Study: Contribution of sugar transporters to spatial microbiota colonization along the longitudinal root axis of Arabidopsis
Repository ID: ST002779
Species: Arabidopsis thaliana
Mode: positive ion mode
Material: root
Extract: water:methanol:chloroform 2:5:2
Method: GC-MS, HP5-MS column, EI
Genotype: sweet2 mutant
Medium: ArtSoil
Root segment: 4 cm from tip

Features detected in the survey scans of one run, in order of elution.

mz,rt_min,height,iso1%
85.0,19.96,3.1e3,-
202.1,19.96,3.0e3,-
187.0,19.96,3.0e3,-
335.1,19.96,2.7e3,25
151.0,19.96,2.7e3,-
359.1,19.96,2.4e3,-
373.1,19.96,2.2e3,-
399.0,19.96,2.0e3,-
467.2,19.96,1.9e3,43
377.2,19.96,1.8e3,-
338.9,19.96,1.7e3,-
489.0,19.96,1.7e3,37
403.0,19.96,1.6e3,39
460.9,19.96,1.6e3,38
114.0,19.96,1.6e3,-
413.1,19.96,1.4e3,36
280.0,19.96,1.3e3,-
375.1,19.96,1.2e3,32
475.0,19.96,1.2e3,49
481.2,19.96,1.2e3,-
90.0,19.96,1.1e3,-
415.0,19.97,4.4e3,45
324.9,19.97,3.2e3,36
463.1,19.97,3.0e3,-
269.0,19.97,1.9e3,-
267.9,19.97,1.9e3,-
465.2,19.97,1.7e3,49
474.9,19.97,1.3e3,45
195.0,19.97,1.3e3,-
165.0,19.97,1.3e3,-
197.0,19.98,2.9e3,23
405.1,19.98,1.4e3,-
111.1,20.01,2.7e3,-
139.0,20.01,1.6e3,-
201.1,20.01,5.1e3,23
313.2,20.01,4.0e3,25
145.0,20.01,3.3e3,-
213.1,20.01,3.3e3,-
83.0,20.01,2.9e3,-
98.0,20.01,2.0e3,-
70.0,20.01,1.9e3,-
159.0,20.01,1.9e3,-
84.0,20.01,1.6e3,-
109.1,20.01,1.5e3,-
112.0,20.01,1.4e3,-
125.0,20.01,1.2e3,-
123.1,20.01,1.1e3,-
95.0,20.02,2.2e3,-
82.0,20.02,1.4e3,-
297.2,20.02,1.4e3,-
329.2,20.02,3.3e3,31
145.0,20.10,3.5e3,-
143.0,20.10,3.5e3,-
213.1,20.10,3.3e3,-
159.0,20.10,3.0e3,-
85.0,20.10,3.0e3,-
98.0,20.10,3.0e3,-
70.1,20.10,2.7e3,-
247.1,20.10,2.5e3,23
113.0,20.10,2.4e3,-
81.0,20.10,2.1e3,-
215.0,20.10,2.0e3,-
82.0,20.10,1.8e3,-
246.1,20.10,1.7e3,-
171.0,20.10,1.4e3,-
125.1,20.10,1.2e3,-
201.1,20.10,6.9e3,23
313.2,20.10,5.8e3,31
329.2,20.10,5.1e3,29
71.1,20.10,4.5e3,-
83.1,20.10,4.5e3,-
97.1,20.10,4.0e3,-
95.0,20.10,2.8e3,-
231.0,20.10,2.3e3,-
91.0,20.10,2.2e3,-
172.1,20.10,2.2e3,-
99.0,20.10,2.1e3,-
84.0,20.10,2.1e3,-
229.1,20.10,2.1e3,-
139.1,20.10,1.9e3,-
297.2,20.10,1.8e3,23
123.0,20.10,1.5e3,-
469.3,20.10,1.2e3,-
155.0,20.10,1.1e3,-
238.2,20.10,1.1e3,-
129.0,20.11,7.3e3,-
111.1,20.11,4.7e3,-
132.0,20.11,3.9e3,-
156.0,20.11,3.0e3,-
67.0,20.11,2.0e3,-
173.0,20.11,2.0e3,-
170.0,20.11,1.6e3,-
228.1,20.11,1.4e3,-
72.1,20.11,1.4e3,-
257.0,20.11,1.3e3,-
146.1,20.11,1.1e3,-
154.0,20.11,1.0e3,-
117.0,20.11,5.8e3,-
169.0,20.11,3.2e3,-
112.0,20.11,2.9e3,-
